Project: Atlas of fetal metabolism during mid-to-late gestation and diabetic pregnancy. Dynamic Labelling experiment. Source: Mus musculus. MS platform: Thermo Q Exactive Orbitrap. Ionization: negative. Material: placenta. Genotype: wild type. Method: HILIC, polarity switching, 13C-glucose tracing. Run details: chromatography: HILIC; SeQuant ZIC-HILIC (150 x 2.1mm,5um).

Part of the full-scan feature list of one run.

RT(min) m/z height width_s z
8.81 422.0489 1.1e5 16 1
8.81 704.0865 1.1e5 13 -
8.81 845.1049 1.1e5 13 -
8.81 466.0126 1.0e5 13 -
8.81 464.0043 1.0e5 13 -
8.81 318.9857 9.4e4 16 -
8.81 159.0284 9.2e4 16 -
8.81 177.0392 8.5e4 19 -
8.81 807.1793 8.3e4 13 -
8.81 397.0781 8.2e4 16 -
8.81 141.0177 8.0e4 16 -
8.81 394.0662 8.0e4 13 -
8.81 585.0493 8.0e4 13 -
8.81 443.1392 8.0e4 29 -
8.81 381.0832 7.8e4 13 -
8.81 384.9651 7.4e4 16 -
8.81 406.0370 6.9e4 19 -
8.81 292.0667 6.9e4 22 -
8.81 379.0676 6.8e4 13 -
8.81 143.0334 6.7e4 32 -
8.81 396.1133 6.7e4 22 -
8.81 407.1060 5.9e4 13 -
8.81 294.0822 5.9e4 13 -
8.81 201.0368 5.8e4 16 -
8.81 785.1973 5.6e4 13 -
8.81 167.9958 5.5e4 13 -
8.81 265.1471 5.3e4 52 -
8.81 202.1184 4.5e4 13 -
8.81 189.0504 4.4e4 23 -
8.81 277.1835 4.0e4 35 -
8.81 220.0816 3.9e4 22 -
8.81 136.9899 3.5e4 45 -
8.81 630.1166 3.4e4 13 -
8.81 263.0765 3.3e4 19 -
8.81 290.0986 2.9e4 16 -
8.81 311.1679 2.7e4 39 -
8.81 323.0610 2.7e4 13 -
8.81 215.0550 2.7e4 55 -
8.81 291.1992 2.6e4 45 -
8.81 524.1107 2.5e4 13 -
8.81 313.0339 2.1e4 26 -
8.86 240.0174 1.9e5 26 -
8.86 219.0612 1.8e5 16 -
8.86 145.0604 1.6e5 16 -
8.86 208.0274 1.5e5 16 -
8.86 266.0874 1.1e5 23 -
8.86 370.0299 1.1e5 16 -
8.86 221.0655 1.1e5 29 -
8.86 371.1116 1.1e5 20 -
8.86 190.0345 1.1e5 22 -
8.86 179.9959 9.9e4 26 -
8.86 280.0124 9.4e4 32 -
8.86 217.0456 8.8e4 10 -
8.86 365.0520 8.6e4 13 -
8.86 733.1795 8.4e4 19 -
8.86 228.0269 8.4e4 19 -
8.86 141.0076 7.2e4 23 -
8.86 415.1015 7.0e4 20 -
8.86 276.0828 5.4e4 16 -
8.86 228.0614 5.2e4 16 -
8.86 108.0110 5.2e4 19 -
8.86 215.0662 4.7e4 177 -
8.86 182.0209 4.6e4 26 -
8.86 368.0506 4.1e4 36 -
8.86 97.0281 4.1e4 23 -
8.86 316.0426 3.8e4 23 -
8.86 150.0215 3.7e4 16 -
8.86 96.9641 3.6e4 39 -
8.86 317.0269 3.3e4 29 -
8.86 84.0077 1.9e4 77 -
8.86 180.0323 1.8e4 26 -
8.91 140.9159 1.7e5 26 -
8.91 379.0065 1.7e5 16 -
8.91 622.0671 1.6e5 23 1
8.91 459.0297 1.6e5 23 -
8.91 279.9440 1.4e5 16 -
8.91 661.0438 1.2e5 13 -
8.91 802.0633 1.2e5 13 -
8.91 520.0252 1.2e5 13 -
8.91 420.9627 1.1e5 16 -
8.91 386.9547 7.0e4 10 -
8.91 210.0068 6.5e4 23 -
8.91 163.0235 5.9e4 32 -
8.91 246.0723 5.8e4 19 -
8.91 140.0030 5.6e4 19 -
8.91 325.0765 5.0e4 10 -
8.91 683.0260 4.8e4 13 -
8.91 742.1554 4.0e4 13 -
8.91 200.9852 3.6e4 23 -
8.91 253.9967 2.9e4 16 -
8.91 303.0936 2.8e4 20 -
8.91 125.8987 2.4e4 45 -
8.91 167.0007 2.3e4 23 -
8.91 399.0703 2.2e4 16 -
8.97 618.0018 1.6e5 13 -
8.97 445.0164 1.5e5 16 -
8.97 140.0046 1.3e5 19 -
8.97 476.9831 1.3e5 13 -
8.97 715.9786 1.2e5 13 -
8.97 856.9983 8.2e4 13 -
8.97 498.9653 7.2e4 13 -
8.97 275.9435 3.7e4 20 -
8.97 415.1585 2.8e4 13 -
9.02 357.9464 2.0e5 20 -
9.02 377.9206 1.4e5 20 -
9.02 371.0179 1.3e5 13 -
9.02 316.9532 1.0e5 26 -
9.02 372.1161 1.0e5 16 -
9.02 574.9596 7.4e4 13 -
9.02 699.1140 6.8e4 13 -
9.02 400.0403 5.7e4 13 -
9.02 596.9416 4.9e4 13 -
9.02 489.0401 4.6e4 17 -
9.02 399.9023 3.6e4 13 -
9.02 403.9168 2.9e4 13 -
9.02 348.9697 2.4e4 16 -
9.02 124.0390 2.3e4 348 -
9.02 221.0593 2.3e4 16 -
9.08 133.0181 2.1e5 23 -
9.08 264.0717 1.5e5 23 -
9.08 401.0283 1.1e5 16 -
9.08 457.8865 1.0e5 17 -
9.08 261.0371 9.4e4 23 -
9.08 433.9410 9.2e4 17 -
9.08 98.9724 8.2e4 29 -
9.08 133.0197 7.5e4 13 -
9.08 455.9230 7.5e4 17 -
9.08 254.9359 6.8e4 19 -
9.08 694.9182 6.7e4 13 -
9.08 672.9359 6.0e4 17 -
9.08 420.0201 5.7e4 17 -
9.08 336.0608 5.6e4 19 -
9.08 115.0065 5.3e4 20 -
9.08 555.8631 5.2e4 13 -
9.08 276.0240 5.2e4 16 -
9.08 267.0075 4.9e4 13 -
9.08 133.0210 4.6e4 20 -
9.08 272.9467 4.2e4 19 -
9.08 379.9282 3.2e4 26 -
9.08 315.9569 1.8e4 19 -
9.13 198.9167 1.7e5 36 -
9.13 178.8830 1.6e5 13 -
9.13 412.8807 1.5e5 13 -
9.13 512.8207 1.1e5 10 -
9.13 96.9588 9.3e4 13 -
9.13 314.8793 8.1e4 33 -
9.13 192.0501 7.6e4 13 -
9.13 237.9798 7.3e4 13 -
9.13 336.8861 6.8e4 26 -
9.13 238.8932 6.0e4 20 -
9.13 436.8262 5.9e4 13 -
9.13 296.8684 5.3e4 36 -
9.13 196.9495 4.7e4 19 -
9.13 537.0402 4.7e4 16 -
9.13 454.9748 4.6e4 13 -
9.13 434.8626 4.5e4 13 -
9.13 202.8721 4.2e4 17 -
9.13 476.9565 3.8e4 20 -
9.13 416.9641 3.6e4 32 -
9.13 178.9389 3.6e4 20 -
9.13 330.8783 3.5e4 16 -
9.13 232.9013 3.4e4 26 -
9.13 360.8751 3.1e4 16 -
9.13 394.8450 3.0e4 19 -
9.13 280.9089 2.8e4 39 -
9.13 156.9348 2.4e4 36 -
9.13 255.9119 2.2e4 23 -
9.13 237.9013 2.0e4 29 -
9.19 133.0073 2.1e5 19 -
9.19 493.9985 1.3e5 13 -
9.19 396.0216 9.1e4 13 -
9.19 341.0872 5.9e4 16 -
9.19 387.1164 5.4e4 23 -
9.19 319.0356 5.0e4 16 -
9.19 519.0500 4.8e4 16 -
9.19 312.9765 4.3e4 29 -
9.19 260.1242 4.3e4 20 -
9.19 304.5784 4.0e4 13 -
9.19 515.9801 3.4e4 13 -
9.19 696.1054 2.8e4 20 -
9.19 90.0264 2.1e4 23 -
9.19 138.0547 1.9e4 19 -
9.24 298.0453 1.8e5 16 -
9.24 133.0169 1.4e5 19 -
9.24 274.0246 1.4e5 19 -
9.24 279.5657 1.2e5 19 -
9.24 782.1419 1.1e5 29 1
9.24 72.9917 9.3e4 26 -
9.24 378.9800 8.5e4 23 -
9.24 277.0364 8.3e4 13 -
9.24 252.9723 7.9e4 20 -
9.24 133.0053 7.9e4 23 -
9.24 203.0662 6.3e4 16 -
9.24 475.0284 5.4e4 23 -
9.24 135.0226 5.3e4 19 -
9.24 250.0559 5.1e4 16 -
9.24 304.9906 3.3e4 19 -
9.24 276.8943 3.0e4 76 -
9.29 308.0978 1.9e5 19 -
9.29 236.9870 1.2e5 29 -
